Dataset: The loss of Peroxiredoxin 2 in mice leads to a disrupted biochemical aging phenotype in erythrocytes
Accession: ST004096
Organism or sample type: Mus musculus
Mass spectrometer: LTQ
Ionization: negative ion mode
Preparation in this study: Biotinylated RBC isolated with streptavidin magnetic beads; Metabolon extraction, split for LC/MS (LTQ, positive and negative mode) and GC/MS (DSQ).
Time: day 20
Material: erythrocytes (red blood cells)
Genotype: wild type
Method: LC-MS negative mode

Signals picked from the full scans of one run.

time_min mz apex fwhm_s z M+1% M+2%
0.69 161.0 2.8e5 6 1 4 -
0.69 260.9 6.4e4 6 - - -
0.69 212.9 6.1e4 3 1 19 -
0.69 676.6 3.0e4 3 1 51 -
0.69 466.4 3.0e4 3 - - -
0.69 548.7 2.9e4 3 - - -
0.69 475.6 2.8e4 4 - - -
0.69 246.9 2.6e4 2 - - -
0.69 570.7 2.5e4 2 - - -
0.69 588.3 2.4e4 3 - - -
0.69 721.3 2.2e4 3 - - -
0.69 553.5 2.2e4 4 - - -
0.69 426.0 2.2e4 2 - - -
0.69 445.8 2.1e4 4 - - -
0.69 724.3 2.1e4 3 - - -
0.69 529.6 2.1e4 3 - - -
0.69 559.3 2.0e4 2 - - -
0.69 575.8 1.9e4 4 - - -
0.69 716.2 1.9e4 3 - - -
0.69 595.4 1.8e4 4 - - -
0.69 600.6 1.8e4 3 - - -
0.69 482.1 1.8e4 2 - - -
0.69 512.8 1.8e4 5 - - -
0.69 564.5 1.8e4 3 - - -
0.69 189.1 1.7e4 4 - - -
0.69 739.0 1.7e4 3 - - -
0.69 272.9 1.7e4 3 - - -
0.69 493.9 1.6e4 5 - - -
0.69 496.3 1.6e4 4 - - -
0.69 569.6 1.6e4 3 - - -
0.69 509.6 1.6e4 4 - - -
0.69 525.5 1.5e4 2 1 52 -
0.69 648.4 1.5e4 5 - - -
0.69 590.6 1.5e4 4 - - -
0.69 531.5 1.5e4 5 - - -
0.69 521.6 1.5e4 3 - - -
0.70 150.9 2.3e5 3 1 8 -
0.70 260.7 6.2e4 5 - - -
0.70 469.7 4.2e4 3 1 33 -
0.70 407.7 2.7e4 4 - - -
0.70 591.5 2.2e4 5 - - -
0.70 722.5 2.2e4 2 - - -
0.70 728.6 2.2e4 5 1 48 -
0.70 608.4 2.1e4 4 - - -
0.70 660.5 2.0e4 4 1 59 -
0.70 452.4 2.0e4 2 - - -
0.70 675.8 1.9e4 4 - - -
0.70 474.9 1.9e4 3 - - -
0.70 638.6 1.9e4 4 - - -
0.70 589.1 1.8e4 4 - - -
0.70 616.7 1.8e4 3 - - -
0.70 699.6 1.8e4 3 - - -
0.70 701.2 1.8e4 3 - - -
0.70 670.5 1.8e4 5 - - -
0.70 674.0 1.8e4 3 - - -
0.70 669.5 1.7e4 4 - - -
0.70 743.5 1.7e4 4 - - -
0.70 694.9 1.7e4 3 - - -
0.70 413.8 1.7e4 3 - - -
0.70 759.1 1.7e4 4 - - -
0.70 659.4 1.7e4 4 - - -
0.70 730.1 1.7e4 3 - - -
0.70 823.2 1.6e4 4 1 70 -
0.70 433.1 1.6e4 4 - - -
0.70 394.0 1.6e4 3 - - -
0.70 682.1 1.6e4 5 - - -
0.70 492.9 1.6e4 4 - - -
0.70 577.6 1.6e4 4 - - -
0.70 536.8 1.5e4 5 - - -
0.70 749.8 1.5e4 3 - - -
0.70 804.1 1.5e4 5 - - -
0.70 827.2 1.5e4 4 - - -
0.70 888.6 1.5e4 2 - - -
0.71 232.1 2.2e5 3 1 9 4
0.71 269.2 6.8e4 3 - - -
0.71 369.8 4.6e4 3 1 20 -
0.71 307.9 4.4e4 4 - - -
0.71 276.1 4.3e4 2 - - -
0.71 219.0 3.9e4 4 - - -
0.71 292.0 3.5e4 3 - - -
0.71 124.1 3.5e4 5 - - -
0.71 578.7 3.5e4 4 - - -
0.71 765.6 2.8e4 4 - - -
0.71 639.9 2.6e4 3 - - -
0.71 491.8 2.6e4 4 - - -
0.71 224.1 2.6e4 3 - - -
0.71 183.2 2.5e4 3 - - -
0.71 494.8 2.4e4 5 1 52 -
0.71 601.3 2.1e4 4 - - -
0.71 662.5 2.1e4 3 1 58 -
0.71 478.8 2.1e4 2 - - -
0.71 313.9 2.0e4 3 - - -
0.71 485.7 1.8e4 4 - - -
0.71 687.7 1.7e4 3 - - -
0.71 516.2 1.7e4 2 - - -
0.71 754.3 1.7e4 3 - - -
0.71 245.9 1.6e4 4 - - -
0.71 810.3 1.6e4 2 - - -
0.71 760.5 1.5e4 2 - - -
0.71 540.2 1.5e4 4 - - -
0.71 508.0 1.5e4 5 - - -
0.71 694.2 1.5e4 3 - - -
0.71 615.8 1.5e4 4 - - -
0.71 186.1 1.2e6 3 1 8 4
0.71 185.3 2.8e5 3 - - -
0.71 270.0 1.5e5 3 1 14 9
0.71 373.1 1.2e5 2 1 19 14
0.71 286.0 1.1e5 3 1 14 12
0.71 411.1 6.6e4 3 1 31 -
0.71 395.1 5.0e4 3 - - -
0.71 222.1 4.7e4 3 - - -
0.71 231.1 4.1e4 3 - - -
0.71 252.0 3.4e4 3 1 24 -
0.71 391.8 3.3e4 3 - - -
0.71 268.0 3.2e4 4 - - -
0.71 179.1 3.2e4 4 - - -
0.71 372.1 3.1e4 3 - - -
0.71 184.3 3.0e4 3 - - -
0.71 229.9 2.8e4 3 - - -
0.71 385.8 2.8e4 3 - - -
0.71 575.4 2.6e4 6 - - -
0.71 369.0 2.4e4 3 - - -
0.71 572.7 2.1e4 5 - - -
0.71 555.8 2.1e4 3 - - -
0.71 122.2 2.0e4 46 - - -
0.71 432.8 2.0e4 5 - - -
0.71 755.2 2.0e4 3 - - -
0.71 629.6 1.9e4 4 - - -
0.71 587.5 1.7e4 3 - - -
0.71 260.2 1.7e4 4 - - -
0.71 826.7 1.7e4 3 - - -
0.71 529.8 1.7e4 4 - - -
0.71 719.5 1.6e4 3 - - -
0.71 785.6 1.6e4 3 - - -
0.71 714.5 1.6e4 3 - - -
0.71 644.9 1.6e4 3 - - -
0.71 762.9 1.6e4 4 - - -
0.71 605.4 1.5e4 3 - - -
0.71 720.6 1.5e4 2 - - -
0.71 675.3 1.5e4 4 - - -
0.71 736.1 1.5e4 5 - - -
0.72 453.7 4.2e4 4 1 36 -
0.72 353.8 3.9e4 4 - - -
0.72 717.1 2.6e4 5 - - -
0.72 678.5 2.6e4 3 - - -
0.72 556.6 2.6e4 3 - - -
0.72 607.7 2.3e4 4 - - -
0.72 167.1 2.1e4 3 - - -
0.72 753.4 2.0e4 2 - - -
0.72 254.1 1.8e4 3 - - -
0.72 507.1 1.8e4 6 - - -
0.72 437.8 1.8e4 3 - - -
0.72 537.6 1.8e4 4 - - -
0.72 672.9 1.7e4 1 - - -
0.72 434.9 1.7e4 2 - - -
0.72 840.8 1.6e4 3 - - -
0.72 512.0 1.6e4 3 - - -
0.72 609.8 1.5e4 4 - - -
0.72 597.0 1.5e4 4 - - -
0.73 285.1 3.1e4 4 - - -
0.73 636.2 2.3e4 5 - - -
0.73 507.6 2.1e4 4 - - -
0.73 594.4 1.9e4 4 - - -
0.73 323.8 1.8e4 3 - - -
0.73 625.8 1.7e4 3 - - -
0.73 756.4 1.6e4 3 - - -
0.74 511.0 1.6e4 1 - - -
0.74 163.1 2.5e4 6 - - -
0.76 306.1 2.5e5 3 1 14 -
0.76 107.0 1.1e5 132 - - -
0.76 344.1 3.9e4 3 - - -
0.76 173.1 3.3e4 4 - - -
0.76 328.1 3.3e4 3 - - -
0.76 154.1 1.6e4 3 - - -
0.77 346.1 5.8e4 3 1 12 5
0.77 355.1 4.4e4 3 1 19 10
0.77 130.1 2.5e4 3 - - -
0.82 228.0 4.4e4 2 - - -
0.83 113.1 2.7e4 3 - - -
0.88 288.1 5.1e4 2 1 15 -
1.00 127.1 1.6e4 4 - - -
1.12 151.1 3.7e5 3 1 7 6
1.12 196.9 2.2e4 3 1 19 -
1.19 455.0 2.6e4 2 1 31 14
1.21 135.1 4.5e4 2 - - -
1.27 168.0 7.5e4 2 1 11 -
1.27 229.8 1.5e4 3 - - -
1.32 661.9 7.2e5 1 1 25 5
1.39 218.1 2.9e4 2 1 15 -
1.41 133.2 8.6e5 2 1 8 -
1.41 179.0 2.9e4 2 1 16 -
1.41 194.8 2.7e4 2 1 12 -
1.43 224.1 2.4e4 2 1 14 8
1.52 138.1 5.5e4 2 1 13 -
1.64 121.1 5.4e4 5 - - -
1.67 105.2 2.2e4 252 - - -
1.67 122.3 1.6e4 16 - - -
1.78 435.0 5.9e4 1 1 23 10
1.82 133.2 1.4e5 19 - - -
1.89 240.1 3.9e4 2 1 17 -
